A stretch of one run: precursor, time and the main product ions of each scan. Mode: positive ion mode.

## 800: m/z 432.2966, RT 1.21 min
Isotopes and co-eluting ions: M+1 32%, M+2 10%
msms <- data.frame(mz = c(45.0334, 89.0605, 117.0953, 130.0995, 131.0647, 133.0884, 135.0803, 137.8647, 145.0109, 151.1087, 154.1156, 165.1261, 177.1199, 196.2346, 211.9830, 221.1444, 222.9727, 224.1431, 231.0868, 233.9025, 258.1949, 324.3437),
  rel = c(189, 1000, 76, 76, 38, 836, 38, 38, 38, 38, 38, 38, 151, 38, 38, 38, 38, 38, 38, 38, 76, 76))

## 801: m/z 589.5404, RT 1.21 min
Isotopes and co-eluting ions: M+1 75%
msms <- data.frame(mz = c(163.1437, 220.2341, 228.1374, 229.2191, 265.2680, 265.7260, 278.2760, 281.9005, 282.7624, 284.6893, 285.1946, 286.3397, 288.0617, 290.2699, 291.7875, 293.7762, 293.9665, 297.8345, 300.2234, 516.9141, 527.1700, 562.3683),
  rel = c(1000, 1000, 500, 500, 1000, 500, 500, 500, 500, 500, 500, 500, 500, 500, 500, 500, 500, 500, 500, 1000, 1000, 1000))

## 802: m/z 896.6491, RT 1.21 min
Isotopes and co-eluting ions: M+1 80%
msms <- data.frame(mz = c(73.1021, 90.9149, 94.0272, 99.0167, 129.8432, 178.1858, 184.0831, 243.0323, 332.3090, 340.8119, 342.2144, 343.9975, 344.2322, 345.8481, 353.1731, 356.9042, 446.2706, 456.3618, 525.7931, 679.2197, 697.1851, 896.6459),
  rel = c(248, 248, 248, 248, 248, 372, 620, 248, 124, 124, 124, 124, 124, 124, 124, 248, 248, 248, 248, 248, 248, 1000))

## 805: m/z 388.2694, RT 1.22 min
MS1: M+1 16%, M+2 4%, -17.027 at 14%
msms <- data.frame(mz = c(45.0344, 87.0469, 89.0619, 129.0565, 133.0901, 177.1181),
  rel = c(369, 31, 1000, 134, 516, 99))

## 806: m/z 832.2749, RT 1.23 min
msms <- data.frame(mz = c(89.0606, 104.1051, 128.0463, 133.0820, 184.0813, 185.0856, 217.7739, 275.1482, 281.0612, 304.2475, 325.2607, 333.0603, 341.2169, 355.0827, 356.3524, 383.0787, 413.8047, 429.1039, 503.1338, 577.1621, 662.8199, 832.2722),
  rel = c(43, 28, 28, 28, 1000, 43, 28, 28, 43, 28, 28, 28, 28, 92, 28, 28, 28, 43, 43, 43, 28, 155))

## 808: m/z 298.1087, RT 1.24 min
msms <- data.frame(mz = c(61.0122, 75.0288, 136.0654),
  rel = c(53, 23, 1000))

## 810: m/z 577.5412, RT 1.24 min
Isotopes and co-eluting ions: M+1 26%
msms <- data.frame(mz = c(55.0562, 57.0712, 67.0552, 69.0714, 71.0890, 79.0572, 81.0729, 82.0120, 83.0871, 85.1027, 93.0756, 95.0890, 97.1017, 109.1079, 111.1179, 121.1043, 123.1247, 135.1178, 137.1329, 239.2479, 265.2632, 577.5396),
  rel = c(17, 26, 26, 34, 26, 17, 34, 17, 43, 51, 17, 71, 66, 34, 34, 34, 17, 26, 71, 49, 72, 1000))

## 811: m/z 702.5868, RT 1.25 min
msms <- data.frame(mz = c(184.0791, 561.5085),
  rel = c(1000, 131))

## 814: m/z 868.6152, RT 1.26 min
msms <- data.frame(mz = c(164.0442, 175.1186, 184.0830, 198.8477, 203.2576, 210.2308, 213.2144, 218.2301, 296.2792, 342.0478, 362.8626, 371.9974, 392.0450, 393.1031, 419.4581, 451.0122, 459.9652, 469.3990, 483.4077, 485.7929, 518.9896, 538.2206),
  rel = c(326, 326, 1000, 326, 326, 326, 326, 326, 326, 326, 326, 326, 326, 326, 326, 326, 326, 326, 326, 326, 326, 326))

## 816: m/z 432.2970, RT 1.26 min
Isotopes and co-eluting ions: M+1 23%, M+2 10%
msms <- data.frame(mz = c(42.0351, 45.0334, 73.0661, 87.0469, 89.0619, 131.0744, 133.0918, 177.1144, 371.2339, 415.2554),
  rel = c(20, 311, 20, 33, 1000, 27, 657, 156, 20, 34))

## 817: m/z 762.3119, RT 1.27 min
msms <- data.frame(mz = c(86.0975, 184.0794, 185.0818, 186.0831, 621.5066),
  rel = c(28, 1000, 227, 92, 92))

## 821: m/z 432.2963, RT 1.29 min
msms <- data.frame(mz = c(45.0344, 87.0469, 89.0620, 131.0729, 133.0886, 177.1183, 221.1467, 327.2155, 415.2700),
  rel = c(232, 46, 1000, 24, 793, 177, 39, 29, 37))

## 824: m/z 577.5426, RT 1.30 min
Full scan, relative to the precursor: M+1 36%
msms <- data.frame(mz = c(57.0724, 67.0564, 69.0727, 71.0856, 81.0705, 83.0847, 85.1055, 95.0891, 97.1019, 99.1189, 109.1051, 111.1210, 121.1060, 123.1218, 135.1180, 137.1365, 151.1538, 165.1696, 239.2484, 247.2551, 265.2523, 577.5508),
  rel = c(29, 26, 26, 38, 38, 47, 39, 72, 50, 15, 38, 26, 30, 26, 30, 21, 15, 15, 78, 26, 48, 1000))

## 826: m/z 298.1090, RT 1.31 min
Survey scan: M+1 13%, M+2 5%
msms <- data.frame(mz = c(61.0121, 136.0668),
  rel = c(44, 1000))

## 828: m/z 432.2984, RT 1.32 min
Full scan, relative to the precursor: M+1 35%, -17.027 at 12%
msms <- data.frame(mz = c(45.0343, 87.0467, 89.0617, 131.0725, 133.0882, 177.1178, 221.1419, 415.2687),
  rel = c(305, 46, 1000, 33, 759, 217, 23, 44))

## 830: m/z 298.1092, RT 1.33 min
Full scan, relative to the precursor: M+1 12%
msms <- data.frame(mz = c(61.0122, 75.0275, 136.0652),
  rel = c(42, 20, 1000))

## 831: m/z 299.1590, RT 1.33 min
msms <- data.frame(mz = c(61.0122, 69.0375, 75.0275, 83.0513, 85.0327, 97.0297, 107.0885, 135.0834, 136.0669, 137.0687),
  rel = c(122, 50, 41, 22, 37, 23, 67, 36, 1000, 782))

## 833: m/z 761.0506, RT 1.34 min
msms <- data.frame(mz = c(86.0987, 184.0810, 185.0834),
  rel = c(20, 1000, 69))

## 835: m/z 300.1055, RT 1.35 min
msms <- data.frame(mz = c(45.0352, 63.0073, 89.0617, 133.0897, 136.0650, 137.0685, 138.0674, 177.1177),
  rel = c(554, 30, 1000, 294, 537, 48, 30, 25))

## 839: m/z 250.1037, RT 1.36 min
msms <- data.frame(mz = c(43.0193, 67.0218, 97.0338, 101.0617, 119.0437, 136.0652),
  rel = c(22, 22, 22, 29, 22, 1000))

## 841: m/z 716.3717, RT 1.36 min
msms <- data.frame(mz = c(184.0790, 575.5280),
  rel = c(160, 1000))

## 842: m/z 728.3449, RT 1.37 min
msms <- data.frame(mz = c(184.0790, 575.5247, 587.5319, 669.4746, 716.5610),
  rel = c(1000, 219, 45, 27, 25))

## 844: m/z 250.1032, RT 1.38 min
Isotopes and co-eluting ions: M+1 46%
msms <- data.frame(mz = c(67.0183, 101.0631, 119.0376, 136.0652),
  rel = c(20, 30, 38, 1000))

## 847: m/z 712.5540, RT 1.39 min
msms <- data.frame(mz = c(285.2557, 571.4990),
  rel = c(73, 1000))

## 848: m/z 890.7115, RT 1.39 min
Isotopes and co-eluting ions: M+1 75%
msms <- data.frame(mz = c(60.0270, 77.0247, 94.9149, 184.0770, 226.8270, 338.2889, 371.6581, 384.4102, 474.5061, 480.1896, 490.3003, 527.2561, 545.4133, 571.4856, 651.6780, 712.5446, 722.5168, 794.8171, 831.5242, 835.5858, 841.7191, 890.7035),
  rel = c(68, 68, 68, 229, 68, 68, 68, 68, 68, 68, 68, 68, 68, 351, 68, 68, 68, 68, 68, 68, 68, 1000))

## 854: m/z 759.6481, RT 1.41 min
msms <- data.frame(mz = c(184.0808, 185.0813),
  rel = c(1000, 84))

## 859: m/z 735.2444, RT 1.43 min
msms <- data.frame(mz = c(86.0987, 184.0790, 185.0833, 186.0827),
  rel = c(26, 1000, 266, 156))

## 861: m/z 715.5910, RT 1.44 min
msms <- data.frame(mz = c(121.1073, 146.9874, 184.0810, 358.6849, 448.8032, 503.9120, 572.7703, 573.5139, 574.5105, 575.5283, 656.4518, 704.5585),
  rel = c(22, 22, 80, 22, 22, 22, 22, 113, 1000, 74, 22, 22))

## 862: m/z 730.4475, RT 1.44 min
msms <- data.frame(mz = c(184.0810),
  rel = c(1000))

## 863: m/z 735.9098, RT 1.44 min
msms <- data.frame(mz = c(184.0810, 185.0815, 186.0828, 730.5673),
  rel = c(704, 62, 51, 1000))

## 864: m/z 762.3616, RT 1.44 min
msms <- data.frame(mz = c(86.0961, 184.0791, 185.0834, 186.0828, 621.5231, 735.5938),
  rel = c(22, 1000, 211, 152, 33, 43))

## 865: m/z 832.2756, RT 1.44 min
msms <- data.frame(mz = c(184.0791, 185.0891, 186.0866, 221.0898, 281.0467, 355.0901, 369.1485, 621.5126, 734.5917, 748.1990, 761.6326, 762.6180, 814.6275, 815.6146, 830.0222, 832.2750),
  rel = c(562, 63, 38, 25, 25, 63, 25, 50, 25, 25, 50, 1000, 25, 25, 25, 25))

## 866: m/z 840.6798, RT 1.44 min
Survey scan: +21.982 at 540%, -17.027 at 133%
msms <- data.frame(mz = c(137.0457, 142.1564, 143.1871, 155.9055, 161.8447, 176.1504, 184.0829, 189.8573, 198.1784, 225.8166, 249.0455, 250.8141, 285.2608, 302.1108, 305.2063, 308.3768, 358.7435, 401.6728, 449.7237, 760.6206, 822.5970, 832.6196),
  rel = c(186, 186, 186, 186, 186, 186, 743, 186, 186, 186, 186, 186, 186, 186, 186, 186, 186, 186, 186, 557, 372, 1000))

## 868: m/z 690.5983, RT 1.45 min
msms <- data.frame(mz = c(86.1000, 184.0772, 454.3011, 547.5034, 547.8158, 548.5035, 549.5045),
  rel = c(25, 1000, 25, 45, 25, 25, 974))

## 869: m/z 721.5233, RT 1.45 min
msms <- data.frame(mz = c(184.0791, 185.0815, 186.0828, 549.5078),
  rel = c(1000, 187, 27, 39))

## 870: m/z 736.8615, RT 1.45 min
msms <- data.frame(mz = c(184.0810, 185.0815, 186.0809, 187.0848, 311.2735, 595.4892, 596.4944, 704.5399, 721.5848),
  rel = c(1000, 424, 322, 81, 30, 377, 62, 30, 434))

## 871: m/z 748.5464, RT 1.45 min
msms <- data.frame(mz = c(86.1000, 125.0031, 184.0791, 185.0834, 186.0828),
  rel = c(23, 29, 1000, 180, 72))

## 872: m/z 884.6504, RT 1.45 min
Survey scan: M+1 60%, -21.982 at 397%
msms <- data.frame(mz = c(86.1013, 98.8950, 172.9937, 180.1533, 182.8057, 182.9710, 184.0829, 185.0872, 186.0751, 197.8303, 204.0597, 215.2198, 220.7514, 224.8145, 339.9352, 365.4209, 385.2956, 730.5786, 748.6104, 867.5741, 881.8181, 884.6415),
  rel = c(43, 43, 43, 21, 21, 21, 422, 65, 65, 21, 21, 21, 21, 21, 43, 43, 43, 43, 1000, 65, 43, 283))

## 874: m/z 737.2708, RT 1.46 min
msms <- data.frame(mz = c(86.0989, 87.1033, 125.0033, 184.0775, 185.0856, 186.0831, 187.0871, 311.2839, 312.2765, 476.3306, 548.5043, 595.4970, 596.4954, 720.5406),
  rel = c(20, 20, 20, 687, 226, 330, 46, 68, 30, 26, 20, 125, 1000, 30))

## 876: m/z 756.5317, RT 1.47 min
msms <- data.frame(mz = c(184.0794),
  rel = c(1000))

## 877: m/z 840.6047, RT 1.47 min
msms <- data.frame(mz = c(184.0794, 756.5847, 840.6004),
  rel = c(312, 1000, 64))

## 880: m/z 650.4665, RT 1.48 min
msms <- data.frame(mz = c(86.1001, 104.1122, 184.0793, 347.6644, 509.4899, 522.2994),
  rel = c(24, 24, 1000, 24, 36, 24))

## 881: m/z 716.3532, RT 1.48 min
msms <- data.frame(mz = c(184.0793, 575.5256),
  rel = c(125, 1000))

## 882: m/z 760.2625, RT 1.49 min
msms <- data.frame(mz = c(184.0812, 185.0817),
  rel = c(1000, 46))

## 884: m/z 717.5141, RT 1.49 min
msms <- data.frame(mz = c(184.0810, 185.0834, 575.5249, 576.5334),
  rel = c(147, 23, 60, 1000))

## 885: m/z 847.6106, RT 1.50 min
msms <- data.frame(mz = c(184.0791, 311.2735, 382.1654, 382.8361, 574.7598, 575.5316, 576.5267, 607.3242, 651.5281, 661.3724, 676.5150, 706.5220, 717.5547, 730.5748, 732.5667, 792.6205, 799.6034, 820.5266, 829.5972, 829.8643, 830.5973, 847.6056),
  rel = c(235, 30, 30, 30, 30, 144, 1000, 30, 30, 30, 30, 45, 203, 75, 75, 60, 30, 30, 75, 30, 75, 222))

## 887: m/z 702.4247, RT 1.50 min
msms <- data.frame(mz = c(184.0791, 561.5049),
  rel = c(1000, 186))

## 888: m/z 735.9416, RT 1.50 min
msms <- data.frame(mz = c(71.0736, 86.0987, 184.0791, 185.0834, 186.0809, 187.0887, 561.5150, 595.4995, 702.5456),
  rel = c(25, 50, 1000, 283, 199, 21, 31, 44, 71))

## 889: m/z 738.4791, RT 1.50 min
msms <- data.frame(mz = c(184.0791, 186.0828, 311.2760, 313.2826, 452.2904, 597.5109, 695.4785, 735.5900, 736.6157),
  rel = c(100, 30, 53, 30, 24, 1000, 35, 141, 24))

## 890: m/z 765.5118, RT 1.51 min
msms <- data.frame(mz = c(73.9866, 131.0903, 184.0772, 185.0834, 186.0828, 313.2901, 339.3084, 340.3058, 476.3299, 597.5040, 622.6237, 623.5253, 624.5399, 733.5674, 738.5393, 748.5527),
  rel = c(31, 31, 186, 63, 47, 31, 47, 31, 31, 388, 31, 79, 1000, 63, 47, 79))

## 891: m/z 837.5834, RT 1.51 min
msms <- data.frame(mz = c(53.9759, 86.1013, 125.0000, 154.1626, 157.0499, 184.0772, 184.8024, 185.0815, 186.0828, 191.1045, 213.8941, 221.1358, 225.9602, 230.9861, 254.7758, 500.4351, 549.5243, 623.5568, 624.5153, 654.4297, 680.5858, 765.5704),
  rel = c(40, 79, 40, 40, 40, 1000, 40, 158, 79, 40, 40, 40, 40, 40, 40, 79, 79, 79, 198, 79, 79, 79))

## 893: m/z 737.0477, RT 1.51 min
msms <- data.frame(mz = c(44.0496, 60.0849, 86.0976, 95.0891, 104.1123, 125.0065, 137.8813, 184.0775, 185.0799, 186.0831, 187.0948, 188.0900, 222.0860, 224.8255, 225.0278, 227.1791, 229.2129, 232.7585, 311.2716, 595.4937, 596.5024, 737.0480),
  rel = c(36, 36, 71, 36, 36, 36, 36, 1000, 445, 394, 90, 36, 36, 36, 36, 36, 36, 36, 54, 212, 475, 54))

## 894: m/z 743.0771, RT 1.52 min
msms <- data.frame(mz = c(81.0718, 86.0963, 95.0891, 109.1021, 125.0049, 146.9859, 162.9626, 184.0794, 185.0876, 265.2659, 337.2851, 338.2873, 372.7790, 601.5380, 602.5414, 683.5049, 684.4348, 695.5056, 730.5800, 731.5831, 732.5680, 733.6030),
  rel = c(33, 66, 33, 33, 33, 50, 33, 855, 66, 33, 33, 33, 33, 628, 1000, 50, 98, 50, 50, 50, 103, 50))

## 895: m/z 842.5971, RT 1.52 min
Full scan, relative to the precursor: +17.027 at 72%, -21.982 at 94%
msms <- data.frame(mz = c(149.0565, 184.0794, 188.1979, 191.1301, 196.0458, 200.1760, 201.1296, 210.0030, 262.0574, 279.9315, 281.2050, 284.1870, 307.1791, 393.0646, 575.9643, 601.5414, 602.5414, 701.6010, 730.5800, 742.5754, 743.5906, 842.6064),
  rel = c(82, 440, 43, 43, 43, 43, 43, 43, 43, 43, 43, 43, 43, 82, 82, 206, 311, 163, 82, 82, 125, 1000))

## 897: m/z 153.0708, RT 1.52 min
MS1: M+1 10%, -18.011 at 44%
msms <- data.frame(mz = c(44.0123, 53.0395, 65.0406, 80.0513, 90.0354, 92.0508, 107.0640, 108.0463, 118.0326, 135.0608),
  rel = c(32, 36, 126, 382, 31, 49, 1000, 29, 29, 118))

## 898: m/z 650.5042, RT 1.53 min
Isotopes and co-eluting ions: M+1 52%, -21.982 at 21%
msms <- data.frame(mz = c(65.0395, 107.0625, 184.0775, 509.4743),
  rel = c(29, 48, 1000, 38))

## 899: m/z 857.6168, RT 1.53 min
msms <- data.frame(mz = c(158.8854, 177.1893, 184.0775, 207.0016, 217.0176, 223.9329, 239.0701, 241.7940, 252.0312, 264.0130, 265.1812, 270.7068, 280.9341, 282.1343, 283.1952, 395.3918, 402.9758, 404.8739, 588.8044, 650.4965, 759.6030, 857.6240),
  rel = c(256, 256, 646, 134, 134, 134, 134, 256, 256, 134, 134, 134, 134, 134, 134, 134, 134, 134, 256, 256, 646, 1000))

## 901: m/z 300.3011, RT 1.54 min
msms <- data.frame(mz = c(45.0353, 55.0551, 56.0502, 57.0701, 58.0329, 60.0478, 63.0086, 67.0529, 69.0691, 70.0654, 81.0704, 83.0859, 89.0618, 93.0716, 95.0876, 97.1073, 121.1043, 136.0637, 137.0737, 252.2786, 264.2754, 282.2922),
  rel = c(50, 128, 86, 81, 50, 63, 72, 67, 130, 50, 81, 198, 115, 50, 99, 50, 50, 1000, 63, 195, 211, 222))

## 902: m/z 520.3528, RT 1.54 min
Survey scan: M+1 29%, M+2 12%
msms <- data.frame(mz = c(43.0018, 45.0343, 72.0545, 73.0648, 87.0442, 89.0605, 131.0743, 133.0883, 136.0637, 161.1215, 175.1056, 177.1180, 184.0754, 221.1464, 239.1567, 264.2776, 265.1786, 282.2851, 353.2363, 415.2750, 459.3025, 503.3193),
  rel = c(25, 234, 25, 25, 67, 1000, 64, 810, 25, 25, 51, 274, 25, 78, 25, 64, 38, 25, 25, 38, 51, 145))

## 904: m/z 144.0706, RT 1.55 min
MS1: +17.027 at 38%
msms <- data.frame(mz = c(41.0387, 43.0193, 44.0150, 56.0502, 59.0501, 70.0678, 77.0409, 84.0455, 91.0583, 95.0136, 103.0609, 115.0573, 117.0740, 128.0478, 142.0694),
  rel = c(140, 26, 39, 224, 39, 21, 21, 1000, 26, 26, 34, 69, 34, 37, 34))

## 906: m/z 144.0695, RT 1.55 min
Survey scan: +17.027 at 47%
msms <- data.frame(mz = c(41.0397, 44.0142, 56.0503, 59.0534, 70.0691, 74.9668, 76.0623, 81.0389, 84.0457, 87.0758, 91.0532, 95.0207, 98.0417, 103.0582, 106.9536, 112.9612, 115.0575, 115.8503, 116.0773, 117.0712, 126.0332, 128.0576),
  rel = c(111, 55, 422, 55, 55, 55, 111, 55, 1000, 55, 55, 111, 55, 111, 55, 55, 166, 55, 55, 55, 55, 55))

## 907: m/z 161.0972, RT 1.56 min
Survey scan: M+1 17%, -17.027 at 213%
msms <- data.frame(mz = c(41.0388, 56.0493, 84.0470),
  rel = c(48, 132, 1000))

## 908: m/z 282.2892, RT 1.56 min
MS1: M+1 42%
msms <- data.frame(mz = c(55.0584, 56.0514, 69.0657, 79.0598, 81.0706, 83.0848, 84.0483, 93.0772, 95.0919, 97.0701, 99.0840, 99.9968, 103.9619, 107.0844, 116.9040, 121.0597, 123.0876, 124.0859, 134.0990, 136.0656, 140.9362, 223.9857),
  rel = c(139, 278, 139, 139, 139, 139, 1000, 139, 139, 278, 139, 139, 139, 139, 139, 139, 139, 278, 139, 417, 139, 278))

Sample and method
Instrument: ABI Sciex 6600 TripleTOF
This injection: run type: pooled QC; treatment: quality control; material: Breast cancer cells; sample source: MCF-7 cell
Title: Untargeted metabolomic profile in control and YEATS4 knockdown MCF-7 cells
